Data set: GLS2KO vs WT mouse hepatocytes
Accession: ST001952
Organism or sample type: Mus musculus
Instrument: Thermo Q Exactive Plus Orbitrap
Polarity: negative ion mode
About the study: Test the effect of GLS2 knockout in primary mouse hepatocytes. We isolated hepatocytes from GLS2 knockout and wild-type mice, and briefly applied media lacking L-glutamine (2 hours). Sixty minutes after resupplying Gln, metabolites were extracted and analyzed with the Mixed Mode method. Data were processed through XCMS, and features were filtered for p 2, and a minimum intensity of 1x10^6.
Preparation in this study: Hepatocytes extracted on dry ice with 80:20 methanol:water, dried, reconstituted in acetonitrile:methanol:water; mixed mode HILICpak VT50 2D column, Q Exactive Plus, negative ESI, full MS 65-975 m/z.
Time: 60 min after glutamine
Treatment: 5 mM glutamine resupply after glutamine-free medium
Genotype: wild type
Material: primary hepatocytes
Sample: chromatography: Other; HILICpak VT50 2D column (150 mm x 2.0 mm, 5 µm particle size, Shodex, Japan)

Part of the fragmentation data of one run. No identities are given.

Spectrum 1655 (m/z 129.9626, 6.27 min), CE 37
57.3290:0.19
58.5421:0.20
70.2327:0.23
71.2480:1.00
72.0772:0.20
72.4710:0.17
87.6466:0.17
97.3892:0.21
124.3777:0.19

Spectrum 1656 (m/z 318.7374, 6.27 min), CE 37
50.8781:0.04
72.5244:0.07
126.7351:0.04
126.9049:0.26
139.7248:0.04
144.6781:0.05
318.7381:1.00

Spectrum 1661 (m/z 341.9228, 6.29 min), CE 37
60.8019:0.06
76.6894:0.04
107.9995:0.05
126.9051:1.00
180.7316:0.05
188.9113:0.05

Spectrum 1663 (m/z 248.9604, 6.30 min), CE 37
112.9857:1.00

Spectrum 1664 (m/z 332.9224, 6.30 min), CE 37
70.8260:0.06
112.9857:1.00
180.9733:0.04

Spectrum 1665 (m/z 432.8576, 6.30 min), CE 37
51.9404:0.77
55.4552:0.89
56.2293:0.90
127.3683:0.80
176.9785:1.00
270.3633:0.97
395.9223:0.98

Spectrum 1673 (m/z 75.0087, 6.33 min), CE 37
72.9932:0.09
75.0088:1.00

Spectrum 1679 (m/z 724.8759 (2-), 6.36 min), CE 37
112.9857:1.00
180.9732:0.19
248.9607:0.59
316.9485:0.41
384.9362:0.13
452.9238:0.04

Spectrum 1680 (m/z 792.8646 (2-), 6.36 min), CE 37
112.9857:1.00
180.9731:0.16
248.9607:0.57
316.9484:0.35
384.9360:0.18
452.9234:0.07

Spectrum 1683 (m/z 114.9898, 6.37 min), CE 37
64.4207:0.34
65.2711:0.34
71.6793:1.00
71.6830:0.65
75.3293:0.38
77.5803:0.38
89.4926:0.34
101.9723:0.36
108.5729:0.37
109.0531:0.35

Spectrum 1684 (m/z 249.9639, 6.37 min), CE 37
112.9856:1.00
113.9889:0.91

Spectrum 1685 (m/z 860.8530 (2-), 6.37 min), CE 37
112.9857:1.00
180.9732:0.14
248.9609:0.49
316.9484:0.38
384.9364:0.16
452.9241:0.08
520.9107:0.04

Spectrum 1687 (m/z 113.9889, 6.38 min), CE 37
70.7704:1.00
74.3277:0.14
84.9908:0.14
88.8592:0.12
93.3730:0.11
103.3777:0.10

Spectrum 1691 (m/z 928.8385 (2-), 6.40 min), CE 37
112.9858:1.00
180.9733:0.11
248.9608:0.40
316.9481:0.26
384.9365:0.15
452.9231:0.10
520.9098:0.05

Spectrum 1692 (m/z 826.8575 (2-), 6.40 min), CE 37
112.9858:1.00
180.9735:0.12
248.9609:0.34
316.9485:0.20
384.9363:0.10
452.9244:0.02

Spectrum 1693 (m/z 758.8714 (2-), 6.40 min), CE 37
112.9858:1.00
180.9733:0.12
248.9609:0.35
316.9485:0.22
384.9363:0.09
452.9227:0.04
520.9088:0.03

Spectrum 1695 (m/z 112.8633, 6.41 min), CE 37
50.8322:0.78
84.9908:1.00
88.1431:0.66
106.8324:0.85

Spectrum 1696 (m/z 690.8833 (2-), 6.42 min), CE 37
72.9632:0.02
112.9856:1.00
180.9734:0.16
248.9604:0.39
316.9483:0.29
384.9359:0.11
452.9201:0.04

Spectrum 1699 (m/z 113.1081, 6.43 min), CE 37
60.9330:0.20
64.8503:0.19
66.7334:0.18
71.7864:0.55
71.7898:0.25
75.0944:0.22
83.2518:0.20
84.9906:1.00

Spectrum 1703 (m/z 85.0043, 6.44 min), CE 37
66.4659:0.07
70.6234:0.41
70.6277:0.18
78.6460:0.07
80.7351:0.08
85.0043:1.00

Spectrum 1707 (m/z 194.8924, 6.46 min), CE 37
71.0157:0.03
126.9051:1.00
194.8927:0.05

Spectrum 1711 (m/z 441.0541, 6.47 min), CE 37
79.9574:0.20
106.9807:0.02
112.9856:0.05
237.0917:1.00
305.0794:0.24

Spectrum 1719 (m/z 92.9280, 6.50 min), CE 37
72.9085:0.01
92.9280:1.00

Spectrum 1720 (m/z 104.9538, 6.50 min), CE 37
76.9590:1.00
104.9534:0.21

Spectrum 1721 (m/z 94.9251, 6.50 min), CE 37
94.9251:1.00

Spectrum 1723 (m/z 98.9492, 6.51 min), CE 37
82.9542:0.05
98.9490:1.00

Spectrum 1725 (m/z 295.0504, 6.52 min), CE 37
79.9573:0.19
237.0917:1.00
295.0507:0.24

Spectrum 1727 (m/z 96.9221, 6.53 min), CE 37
51.4510:0.01
71.5279:0.05
95.1201:0.01
96.9222:1.00

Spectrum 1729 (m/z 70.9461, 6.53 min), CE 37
61.6017:0.05
70.9461:1.00

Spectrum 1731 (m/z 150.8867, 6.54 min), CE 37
92.9280:1.00

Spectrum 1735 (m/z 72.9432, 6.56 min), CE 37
66.7617:0.06
72.9432:1.00

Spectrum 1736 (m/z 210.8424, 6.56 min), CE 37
92.9281:1.00
94.9252:0.97
152.8838:0.02

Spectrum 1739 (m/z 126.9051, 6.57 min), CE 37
126.9050:1.00

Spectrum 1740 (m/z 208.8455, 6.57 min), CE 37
92.9280:1.00

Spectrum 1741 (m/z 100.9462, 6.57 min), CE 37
84.9513:0.05
100.9462:1.00

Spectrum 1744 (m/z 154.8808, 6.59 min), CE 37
94.9251:1.00
96.9221:0.54

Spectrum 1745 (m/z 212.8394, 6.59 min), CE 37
92.9280:0.24
94.9250:1.00
96.9220:0.24

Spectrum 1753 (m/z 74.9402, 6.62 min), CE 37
55.3999:0.19
58.5227:0.19
72.9931:1.00
74.9401:0.92

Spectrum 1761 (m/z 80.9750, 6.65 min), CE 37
51.1620:0.84
67.8051:0.84
68.5394:1.00

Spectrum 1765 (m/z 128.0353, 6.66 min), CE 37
51.0793:0.04
128.0355:1.00

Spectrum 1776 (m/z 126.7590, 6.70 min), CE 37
126.9051:1.00
127.0515:0.01

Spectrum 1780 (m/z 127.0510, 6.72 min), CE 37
126.9052:1.00
127.0482:0.01

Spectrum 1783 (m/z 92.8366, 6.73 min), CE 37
56.6370:1.00
64.4964:0.99
65.0881:0.92
83.5213:0.97

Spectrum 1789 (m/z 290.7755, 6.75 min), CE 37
94.9251:0.17
96.9221:0.07
126.9050:1.00
290.7757:0.32

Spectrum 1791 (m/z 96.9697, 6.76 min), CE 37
71.9635:1.00

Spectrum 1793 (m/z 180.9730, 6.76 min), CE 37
59.0136:0.03
100.3682:0.03
109.5575:0.04
112.9855:1.00
165.7427:0.03
174.2130:0.04

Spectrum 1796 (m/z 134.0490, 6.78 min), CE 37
68.6235:0.04
72.7991:0.04
83.3000:0.04
85.4089:0.03
92.0253:0.05
134.0487:1.00

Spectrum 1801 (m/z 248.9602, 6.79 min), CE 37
51.7749:0.02
112.9858:1.00

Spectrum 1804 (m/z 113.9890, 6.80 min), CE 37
53.1866:0.47
59.6805:0.63
71.9420:1.00

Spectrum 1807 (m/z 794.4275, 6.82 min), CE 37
92.9280:1.00
94.9251:0.54
150.8867:0.16
152.8840:0.12
210.8428:0.10
266.8037:0.17
268.8009:0.38
270.7982:0.16
326.7596:0.18
444.6751:0.10

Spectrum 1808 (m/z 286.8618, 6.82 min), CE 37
92.9281:1.00
94.9251:0.06
102.9568:0.08
150.8865:0.05

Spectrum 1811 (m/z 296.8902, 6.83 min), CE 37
92.9281:1.00
102.9568:0.44
237.0923:0.13

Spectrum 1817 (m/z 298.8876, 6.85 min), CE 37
94.9251:1.00
102.9570:0.16
104.9538:0.23
106.8741:0.02
123.9648:0.03
126.9052:0.09
247.1030:0.02

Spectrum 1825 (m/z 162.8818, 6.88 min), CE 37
51.4326:0.02
68.1151:0.02
94.9251:1.00
96.4385:0.03
126.9053:0.51
138.7013:0.02

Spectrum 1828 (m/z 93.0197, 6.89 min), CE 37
71.2591:1.00

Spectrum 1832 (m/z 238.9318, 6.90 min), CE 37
71.3106:0.05
102.9569:1.00
112.9859:0.08

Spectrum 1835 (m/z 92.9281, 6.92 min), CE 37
73.2104:0.02
92.9281:1.00

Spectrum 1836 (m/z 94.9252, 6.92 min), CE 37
52.3354:0.01
60.7492:0.01
69.2204:0.01
75.1176:0.01
94.9251:1.00

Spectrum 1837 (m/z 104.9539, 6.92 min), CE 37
72.9931:0.99
75.0087:1.00
76.9589:0.89

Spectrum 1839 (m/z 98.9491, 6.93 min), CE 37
82.9542:0.05
98.9491:1.00

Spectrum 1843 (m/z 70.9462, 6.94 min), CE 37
64.8799:0.04
70.9461:1.00

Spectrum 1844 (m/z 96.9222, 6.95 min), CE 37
71.5290:0.05
76.8764:0.01
96.9222:1.00

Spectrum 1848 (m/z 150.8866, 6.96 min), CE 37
92.9281:1.00

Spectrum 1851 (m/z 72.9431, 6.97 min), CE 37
55.7921:0.07
55.9365:0.07
72.9432:1.00

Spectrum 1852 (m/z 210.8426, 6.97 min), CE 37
92.9280:1.00
94.9251:0.98

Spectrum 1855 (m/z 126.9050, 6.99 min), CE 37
126.9052:1.00

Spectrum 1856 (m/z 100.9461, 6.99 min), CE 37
84.9513:0.05
100.9462:1.00

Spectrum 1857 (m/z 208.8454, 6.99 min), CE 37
92.9282:1.00

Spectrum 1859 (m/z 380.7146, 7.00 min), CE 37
126.9050:1.00
380.7150:0.13

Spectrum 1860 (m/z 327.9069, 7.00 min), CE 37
71.2028:0.02
126.9051:1.00

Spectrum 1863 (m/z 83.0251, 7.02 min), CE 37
66.6249:0.02
71.7544:0.04
73.3086:0.02
77.4006:0.02
79.3001:0.02
79.4627:0.02
83.0251:1.00

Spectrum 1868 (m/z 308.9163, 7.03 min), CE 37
71.0491:0.08
102.9569:0.03
104.9539:1.00
112.9856:0.12

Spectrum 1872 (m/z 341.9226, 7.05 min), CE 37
126.9051:1.00

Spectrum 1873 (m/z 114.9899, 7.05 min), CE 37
55.3937:0.85
55.7222:0.86
62.5963:1.00

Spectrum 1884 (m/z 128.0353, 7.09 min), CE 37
71.0909:0.42
91.8836:0.07
128.0354:1.00

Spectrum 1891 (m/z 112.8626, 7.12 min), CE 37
67.9224:0.19
71.0043:1.00
84.9907:0.43
109.1008:0.15

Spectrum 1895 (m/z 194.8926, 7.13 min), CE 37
126.9050:1.00

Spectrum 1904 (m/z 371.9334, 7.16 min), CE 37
51.0025:0.04
87.9939:0.05
109.8850:0.05
126.9050:1.00
293.0608:0.05
302.0902:0.05

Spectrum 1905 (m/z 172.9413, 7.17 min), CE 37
50.0998:0.04
56.5757:0.03
70.0890:0.03
83.4544:0.04
99.3581:0.04
104.9540:1.00
124.1724:0.04
126.7824:0.03
150.6386:0.04
156.2815:0.04

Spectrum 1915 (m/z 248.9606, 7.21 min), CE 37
112.9858:1.00

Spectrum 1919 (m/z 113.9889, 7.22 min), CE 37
54.2537:0.41
62.2545:0.34
68.4015:0.37
70.0050:0.41
70.2254:0.38
77.9911:0.42
97.3823:1.00
99.1362:0.39

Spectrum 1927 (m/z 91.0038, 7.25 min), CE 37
79.6362:1.00
89.1228:0.85

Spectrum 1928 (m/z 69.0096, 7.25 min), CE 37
56.3412:0.17
60.3114:0.16
63.9618:0.17
69.0094:1.00

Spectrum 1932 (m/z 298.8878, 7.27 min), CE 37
70.9704:0.09
70.9744:0.06
94.9251:1.00
102.9567:0.27
104.9539:0.25
126.9052:0.05
162.9133:0.02

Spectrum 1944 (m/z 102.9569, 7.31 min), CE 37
59.0138:1.00
63.6082:0.09
64.4035:0.09
74.9622:0.50

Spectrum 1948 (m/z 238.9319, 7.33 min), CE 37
102.9568:1.00
112.9856:0.09

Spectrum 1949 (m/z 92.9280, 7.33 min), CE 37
51.3521:0.12
66.3892:0.12
71.1289:0.13
92.9280:1.00

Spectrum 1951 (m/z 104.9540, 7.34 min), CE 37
52.0332:0.44
58.9457:0.47
60.0690:0.48
67.9317:0.52
72.8982:0.53
73.0830:1.00
76.9594:0.56
80.0859:0.49
84.9249:0.42
99.8945:0.43

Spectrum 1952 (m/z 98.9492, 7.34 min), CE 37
52.9923:0.01
82.9544:0.05
98.9491:1.00

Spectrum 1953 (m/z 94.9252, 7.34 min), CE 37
73.7263:0.15
94.9254:1.00

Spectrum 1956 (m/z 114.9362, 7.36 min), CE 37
72.1459:0.06
72.1495:0.09
78.8814:0.05
99.7593:0.06
114.9363:1.00

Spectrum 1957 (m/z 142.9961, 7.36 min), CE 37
52.3972:0.11
56.8141:0.14
73.8118:0.11
75.0090:1.00

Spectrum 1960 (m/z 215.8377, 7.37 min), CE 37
98.0756:0.02
126.9051:0.42
126.9524:0.02
215.8379:1.00

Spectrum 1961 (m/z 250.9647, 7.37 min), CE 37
110.9961:0.13
112.9858:0.86
114.9900:1.00
153.8638:0.13

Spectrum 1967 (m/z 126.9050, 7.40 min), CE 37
126.9050:1.00
127.0474:0.01

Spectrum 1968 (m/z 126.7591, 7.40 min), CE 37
126.9051:1.00
127.0486:0.01

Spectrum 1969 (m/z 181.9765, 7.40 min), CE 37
65.8441:0.16
85.2113:0.17
112.9855:0.32
113.9893:1.00
164.5070:0.17
169.7289:0.17

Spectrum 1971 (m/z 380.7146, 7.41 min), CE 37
126.9052:1.00
380.7151:0.11

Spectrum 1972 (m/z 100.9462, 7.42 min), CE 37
57.0346:0.02
72.4144:0.03
84.9512:0.02
89.3034:0.02
100.9462:1.00

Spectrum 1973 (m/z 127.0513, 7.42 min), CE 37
126.9051:1.00

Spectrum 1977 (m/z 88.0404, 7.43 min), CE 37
59.0219:0.13
88.0404:1.00

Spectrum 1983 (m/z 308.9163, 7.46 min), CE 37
72.7096:0.04
77.7618:0.03
89.5008:0.02
90.6732:0.03
104.9539:1.00
112.9857:0.17
147.8004:0.02
275.4996:0.03

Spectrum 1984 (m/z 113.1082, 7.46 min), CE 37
72.6200:0.59
84.9908:1.00
85.2255:0.48
89.5608:0.47

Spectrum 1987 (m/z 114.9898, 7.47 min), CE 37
51.1965:0.29
52.1749:0.41
55.8594:0.32
70.0008:0.35
71.4897:1.00
72.5096:0.29
74.6927:0.30
81.6079:0.33
97.3822:0.36
112.2455:0.33

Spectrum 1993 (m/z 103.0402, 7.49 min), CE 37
59.0137:1.00
60.2745:0.06
61.8303:0.05
74.9619:0.24
77.9518:0.06
103.0402:0.09

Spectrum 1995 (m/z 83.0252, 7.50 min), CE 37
53.6946:0.09
72.9926:0.12
77.1455:0.09
83.0252:1.00

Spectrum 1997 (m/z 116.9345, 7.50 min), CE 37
73.0295:0.92
77.9652:0.08
116.9346:1.00

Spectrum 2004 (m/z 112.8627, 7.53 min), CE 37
68.9957:0.28
75.9156:0.25
84.9909:1.00
108.1186:0.25
108.1270:0.30

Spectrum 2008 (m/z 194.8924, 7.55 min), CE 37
71.0071:0.02
126.9051:1.00
194.8934:0.04

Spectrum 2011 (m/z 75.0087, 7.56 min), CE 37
72.9931:0.06
75.0088:1.00

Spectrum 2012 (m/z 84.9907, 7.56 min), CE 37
57.9933:0.68
59.9602:0.52
72.6397:1.00
78.3254:0.57

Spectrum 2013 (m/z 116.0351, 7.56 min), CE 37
61.4804:0.68
68.8344:0.64
74.9347:0.72
77.6184:0.82
89.0147:1.00
109.4161:0.66

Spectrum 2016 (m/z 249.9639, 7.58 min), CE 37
112.9859:1.00
113.9892:0.90
143.8913:0.05
167.1848:0.05

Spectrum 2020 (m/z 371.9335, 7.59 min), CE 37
51.7052:0.02
91.8506:0.02
102.0201:0.02
126.9051:1.00
198.2709:0.02
198.6893:0.02
234.3650:0.02
237.6402:0.02
277.5612:0.02
296.3025:0.02

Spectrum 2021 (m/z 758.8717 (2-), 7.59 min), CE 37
112.9858:1.00
144.0127:0.07
194.1483:0.06
248.9610:0.23
316.9491:0.10
384.9346:0.07
611.7668:0.06
712.2009:0.06
838.6452:0.07
1468.9298:0.07

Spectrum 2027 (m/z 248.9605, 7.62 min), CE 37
112.9858:1.00

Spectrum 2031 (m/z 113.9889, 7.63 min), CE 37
72.6009:1.00
82.5118:0.48
85.6383:0.46
91.1841:0.42
109.4882:0.59

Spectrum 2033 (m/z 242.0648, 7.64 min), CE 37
59.6340:0.08
85.3803:0.08
102.0562:1.00
132.7275:0.09
170.0437:0.20
174.0777:0.41
